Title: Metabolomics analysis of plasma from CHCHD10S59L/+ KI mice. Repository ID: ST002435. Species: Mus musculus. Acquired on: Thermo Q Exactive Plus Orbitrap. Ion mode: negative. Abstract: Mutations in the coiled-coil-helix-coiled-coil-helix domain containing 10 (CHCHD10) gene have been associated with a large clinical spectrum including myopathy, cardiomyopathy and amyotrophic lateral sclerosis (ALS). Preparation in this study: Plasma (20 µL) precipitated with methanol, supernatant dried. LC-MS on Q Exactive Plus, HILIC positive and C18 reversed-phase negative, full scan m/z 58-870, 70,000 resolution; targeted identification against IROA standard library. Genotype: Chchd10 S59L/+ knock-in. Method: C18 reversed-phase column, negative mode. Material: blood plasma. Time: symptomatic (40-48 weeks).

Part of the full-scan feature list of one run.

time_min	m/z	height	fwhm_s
1.25	740.344	4.8e5	2
1.25	179.055	4.3e5	4
1.26	157.097	7.5e5	9
1.26	88.039	1.0e6	2
1.26	586.183	4.7e5	9
1.27	203.103	9.0e5	3
1.27	261.073	3.9e5	7
1.27	632.093	3.3e5	1
1.27	166.974	8.8e5	6
1.27	187.072	6.4e5	11
1.27	176.056	5.0e5	5
1.27	117.918	4.3e5	3
1.27	59.012	3.8e5	6
1.27	59.011	3.5e5	7
1.27	89.001	3.4e5	4
1.27	72.992	3.3e5	5
1.27	72.896	2.8e5	13
1.28	58.004	3.9e5	5
1.28	290.691	3.4e5	16
1.28	58.004	3.4e5	10
1.28	274.077	6.0e5	10
1.28	579.084	4.6e5	9
1.28	291.477	3.8e5	5
1.29	86.023	4.3e5	5
1.29	72.646	1.9e5	2
1.29	460.070	4.3e5	6
1.29	88.039	8.8e5	4
1.29	143.082	5.3e5	5
1.29	61.987	2.1e5	2
1.30	147.029	1.0e6	6
1.30	291.731	3.5e5	17
1.30	78.971	2.0e5	2
1.31	116.071	2.4e5	3
1.31	607.133	3.6e5	3
1.31	114.054	2.4e5	5
1.32	167.020	7.9e5	6
1.32	203.067	3.6e5	10
1.32	132.029	3.3e5	7
1.32	248.097	5.1e5	15
1.33	177.040	2.8e5	5
1.33	174.040	5.9e5	7
1.33	86.023	3.2e5	2
1.33	418.964	5.7e5	8
1.33	219.014	3.2e5	4
1.34	415.964	4.1e5	9
1.34	341.002	3.0e5	2
1.34	133.013	3.0e5	2
1.34	160.024	2.0e5	2
1.35	644.090	7.6e5	12
1.35	640.097	7.1e5	5
1.35	117.918	3.4e5	16
1.35	628.094	2.4e5	7
1.35	315.042	9.3e5	12
1.35	88.039	6.9e5	2
1.35	137.891	3.6e5	5
1.35	740.368	3.5e5	2
1.35	190.035	3.4e5	2
1.36	72.992	3.3e5	2
1.36	642.094	3.1e5	3
1.36	215.009	2.5e5	2
1.36	145.923	2.1e5	5
1.36	635.095	3.6e5	12
1.36	478.080	2.9e5	3
1.36	86.022	2.2e5	3
1.37	114.054	1.8e5	2
1.37	607.134	2.5e5	3
1.38	627.092	8.1e5	7
1.38	674.043	3.2e5	5
1.38	685.004	2.8e5	2
1.38	226.976	2.5e5	9
1.38	186.113	2.4e5	3
1.38	133.923	2.0e5	1
1.38	71.012	3.1e5	8
1.38	217.016	3.0e5	3
1.39	291.213	7.0e5	6
1.39	68.994	6.0e5	12
1.39	86.023	2.2e5	2
1.40	190.949	2.8e5	5
1.40	740.352	2.2e5	3
1.40	231.062	1.9e5	3
1.40	93.381	1.9e5	6
1.40	344.163	1.9e5	7
1.40	145.050	1.8e5	3
1.41	129.018	1.1e6	7
1.41	85.028	5.4e5	3
1.41	351.057	2.5e5	8
1.42	416.963	2.6e5	5
1.42	99.924	8.8e5	2
1.42	406.993	2.8e5	6
1.42	699.999	2.2e5	3
1.43	483.111	5.1e5	6
1.43	333.004	2.8e5	13
1.43	154.998	2.1e5	5
1.43	650.088	1.5e5	9
1.43	661.098	1.1e6	12
1.43	714.009	2.5e5	6
1.43	173.056	2.1e5	4
1.43	343.824	1.7e5	3
1.44	505.093	3.1e5	6
1.44	58.302	2.7e5	7
1.44	112.011	8.4e5	7
1.44	691.059	5.5e5	5
1.44	373.009	4.0e5	7
1.45	165.040	1.5e5	1
1.45	688.005	1.6e5	3
1.45	75.007	9.0e5	453
1.45	447.959	7.3e5	5
1.45	119.034	3.7e5	29
1.45	132.029	2.7e5	21
1.45	786.974	1.8e5	1
1.45	225.061	1.5e5	9
1.46	290.946	8.5e5	7
1.46	177.040	2.2e5	2
1.46	88.039	2.2e5	2
1.46	103.039	1.9e5	13
1.46	691.003	2.4e5	10
1.47	539.031	1.5e5	4
1.47	157.900	3.7e5	8
1.47	191.046	3.2e5	3
1.48	184.954	1.0e6	9
1.48	351.998	7.8e5	22
1.48	175.072	5.9e5	24
1.48	289.938	5.3e5	7
1.48	478.017	3.2e5	7
1.48	137.891	2.5e5	3
1.48	538.084	2.3e5	5
1.48	290.955	2.1e5	3
1.48	411.033	1.8e5	5
1.48	117.018	1.7e5	4
1.48	190.951	1.5e5	3
1.48	99.925	9.5e5	4
1.48	329.040	7.7e5	10
1.48	630.993	2.6e5	16
1.48	145.036	2.5e5	4
1.49	649.085	7.1e5	9
1.49	345.964	6.3e5	7
1.49	135.894	6.2e5	8
1.49	78.971	1.9e5	15
1.49	118.932	1.7e5	8
1.49	425.006	1.5e5	2
1.49	118.926	4.9e5	4
1.49	190.035	1.6e5	6
1.49	379.972	1.5e5	9
1.50	701.996	2.6e5	6
1.50	692.006	2.5e5	7
1.50	279.909	2.3e5	5
1.50	348.007	2.2e5	3
1.50	353.859	2.1e5	2
1.50	348.999	6.2e5	14
1.50	234.081	4.3e5	15
1.50	458.110	3.9e5	5
1.50	329.031	3.4e5	11
1.50	215.032	1.9e5	2
1.51	698.001	6.5e5	6
1.51	357.996	4.9e5	6
1.51	231.062	2.5e5	9
1.52	216.070	4.1e5	21
1.52	331.046	2.0e5	26
1.52	247.057	1.6e5	13
1.52	401.954	1.7e5	8
1.53	116.034	4.0e5	9
1.53	358.994	1.8e5	5
1.53	87.007	6.3e5	24
1.53	111.019	2.6e5	11
1.54	244.940	2.7e5	6
1.54	216.854	2.2e5	6
1.54	101.023	8.3e5	12
1.54	374.979	1.6e5	7
1.55	443.921	5.9e5	13
1.55	310.097	3.2e5	5
1.55	381.006	3.0e5	21
1.55	193.839	2.1e5	6
1.55	191.842	1.8e5	5
1.55	546.012	1.6e5	5
1.57	411.983	2.1e5	10
1.57	283.995	2.0e5	29
1.57	115.003	6.1e5	2
1.57	118.926	4.4e5	4
1.57	255.060	1.8e5	17
1.58	99.924	6.4e5	2
1.58	352.014	2.0e5	18
1.59	172.829	1.0e6	11
1.60	71.012	3.4e5	7
1.60	199.072	1.6e5	7
1.60	460.923	7.1e5	9
1.60	371.001	6.4e5	26
1.60	157.061	3.4e5	25
1.61	114.933	8.1e5	21
1.61	99.925	7.2e5	4
1.61	229.047	7.2e5	7
1.61	323.029	6.8e5	10
1.61	292.872	5.8e5	2
1.61	90.026	4.7e5	26
1.61	272.958	4.6e5	4
1.61	331.996	3.0e5	31
1.61	117.918	2.5e5	7
1.61	351.016	2.1e5	15
1.61	196.022	2.1e5	6
1.61	164.001	1.9e5	7
1.61	130.050	1.7e5	4
1.62	68.994	5.3e5	20
1.62	371.012	1.6e5	6
1.62	244.963	1.7e5	4
1.62	118.932	1.6e5	6
1.63	118.926	4.1e5	2
1.63	122.893	2.8e5	8
1.63	219.077	4.4e5	4
1.63	321.967	2.0e5	13
1.64	228.960	1.7e5	4
1.65	348.018	2.5e5	4
1.65	216.944	6.5e5	4
1.65	358.047	4.2e5	4
1.65	99.007	2.6e5	6
1.65	321.016	1.9e5	5
1.65	319.036	1.7e5	5
1.66	130.086	9.6e5	5
1.66	275.010	5.8e5	6
1.66	360.099	2.6e5	4
1.66	73.028	6.0e5	4
1.66	412.061	4.0e5	4
1.66	441.963	1.5e5	11
1.67	406.105	2.0e5	4
1.67	368.010	8.8e5	26
1.67	292.926	1.8e5	4
1.67	290.929	1.9e5	5
1.67	390.988	1.6e5	18
1.68	99.925	7.0e5	5
1.68	256.105	4.5e5	4
1.68	153.868	3.8e5	10
1.68	326.972	3.5e5	6
1.68	261.942	3.0e5	5
1.68	155.865	2.6e5	7
1.68	286.993	2.4e5	30
1.68	160.061	2.0e5	5
1.68	123.901	2.0e5	19
1.68	316.943	1.5e5	5
1.69	243.881	1.7e5	5
1.69	279.858	2.7e5	5
1.69	175.024	1.5e5	5
1.70	277.861	2.9e5	5
1.70	554.124	2.0e5	7
1.70	225.017	2.1e5	4
1.71	185.056	3.5e5	8
1.71	118.926	4.0e5	5
1.72	201.802	4.1e5	21
1.72	233.947	2.2e5	15
1.72	215.886	2.6e5	12
1.73	193.815	2.2e5	13
1.73	432.968	1.5e5	33
1.73	122.893	4.9e5	7
1.73	162.838	3.3e5	15
1.73	124.890	1.7e5	12
1.74	157.862	4.2e5	13
1.74	383.957	2.5e5	46
1.74	279.768	1.7e5	12
1.74	236.930	1.6e5	13
1.74	367.011	9.6e5	26
1.74	255.822	7.1e5	68
1.74	118.926	4.3e5	3
1.74	160.841	3.4e5	15
1.75	159.859	2.7e5	11
1.75	235.072	2.9e5	4
1.76	160.892	1.6e5	229
1.76	215.868	3.2e5	11
1.76	241.793	1.6e5	13
1.76	99.924	5.2e5	1
1.76	178.017	3.7e5	9
1.77	114.933	6.7e5	13
1.77	188.056	5.1e5	5
1.77	356.007	3.5e5	15
1.77	259.817	2.3e5	72
1.77	277.770	1.9e5	13
1.77	241.892	1.7e5	13
1.77	118.932	1.5e5	3
1.77	156.894	1.5e5	46
1.78	227.894	2.1e5	13
1.78	261.851	3.3e5	13
1.78	197.902	3.1e5	14
1.78	307.178	2.1e5	3
1.78	90.932	2.0e5	14
1.78	125.872	1.7e5	12
1.79	118.926	3.8e5	2
1.80	209.834	3.2e5	12
1.80	143.034	2.2e5	13
1.80	163.846	2.2e5	12
1.80	205.839	1.0e6	12
1.80	290.089	2.0e5	9
1.81	207.836	9.5e5	12
1.81	257.819	6.6e5	71
1.81	225.897	5.8e5	13
1.81	239.903	4.3e5	412
1.81	161.849	2.1e5	11
1.82	217.865	2.3e5	10
1.83	99.925	5.1e5	6
1.84	141.066	1.6e5	7
1.85	342.120	2.9e5	7
1.85	341.030	1.6e5	3
1.86	289.068	2.9e5	5
1.86	279.039	2.5e5	4
1.87	147.029	1.9e5	6
1.88	99.924	4.9e5	2
1.88	224.023	2.7e5	9
1.89	78.958	2.4e5	45
1.91	98.963	4.1e5	14
1.91	245.983	2.2e5	5
1.91	265.879	1.7e5	5
1.92	171.027	4.4e5	5
1.92	59.012	3.4e5	4
1.92	202.965	2.4e5	5
1.92	68.994	4.8e5	2
1.92	245.967	2.2e5	5
1.92	364.890	2.0e5	5
1.92	229.069	2.0e5	3
1.92	273.888	2.0e5	4
1.92	251.924	1.6e5	4
1.93	237.934	6.7e5	5
1.93	231.899	2.8e5	5
1.93	239.931	2.7e5	5
1.93	225.909	1.9e5	6
1.93	245.947	1.6e5	4
1.93	232.998	3.9e5	4
1.93	185.962	2.0e5	5
1.93	263.882	1.9e5	5
1.93	104.042	7.7e5	4
1.93	222.989	3.3e5	5
1.93	159.893	1.5e5	43
1.94	297.945	1.6e5	5
1.94	204.965	1.6e5	3
1.97	118.926	3.6e5	2
1.98	142.050	2.4e5	6
2.00	99.925	5.2e5	3
2.01	612.149	4.8e5	6
2.02	235.072	1.5e5	8
2.03	134.894	8.9e5	12
2.03	99.924	4.5e5	1
2.03	709.113	3.4e5	6
2.03	664.057	1.9e5	6
2.03	96.984	1.7e5	3
2.04	114.933	6.0e5	11
2.04	613.142	1.9e5	6
2.05	130.050	4.9e5	5
2.06	118.926	3.4e5	5
2.06	247.963	8.3e5	5
2.06	99.924	4.9e5	4
2.07	73.028	5.2e5	4
2.07	96.934	1.7e5	5
2.07	237.934	1.5e5	5
2.08	253.919	6.7e5	5
2.08	164.947	2.7e5	15
2.08	68.994	5.8e5	3
2.11	253.093	2.1e5	4
2.12	96.984	1.9e5	5
2.13	99.924	4.8e5	3
2.14	96.985	1.6e5	2
2.16	96.934	2.1e5	4
2.17	219.077	6.1e5	5
2.17	99.924	4.8e5	1
2.17	114.933	6.4e5	8
2.17	231.854	1.7e5	51
2.18	169.882	2.2e5	47
2.18	347.040	5.8e5	10
2.20	96.949	4.9e5	3
2.20	118.926	3.4e5	5
2.20	358.811	3.1e5	49
2.20	162.893	2.3e5	258
2.20	96.984	2.2e5	3
2.21	79.956	1.7e5	3
2.21	145.050	2.1e5	52
2.23	68.994	9.5e5	17
2.24	118.926	3.3e5	4
2.24	237.888	2.3e5	50
2.25	164.947	3.6e5	43
2.25	226.918	2.7e5	52
2.25	309.871	1.8e5	59
2.25	96.934	2.3e5	5
2.25	97.963	1.7e5	30
2.26	185.892	1.8e5	43
2.26	79.956	1.5e5	3
2.26	99.924	5.1e5	3
2.27	96.949	6.7e5	3
2.27	61.987	2.9e5	53
2.28	96.983	2.0e5	3
2.29	198.885	1.9e5	47
2.29	79.956	1.9e5	2
2.29	96.984	2.4e5	4
2.30	183.876	4.3e5	48
2.30	243.878	1.9e5	40
2.31	253.919	3.7e5	7
2.31	222.989	1.7e5	7
2.31	114.933	5.8e5	2
2.32	247.963	2.4e5	6
2.32	229.902	1.6e5	7
2.33	196.885	5.7e5	39
2.33	99.925	4.8e5	4
2.34	61.987	3.0e5	2
2.34	227.905	2.3e5	7
2.34	79.956	2.0e5	9
2.35	291.866	2.7e5	52
2.36	61.987	3.4e5	6
2.36	204.892	3.3e5	47
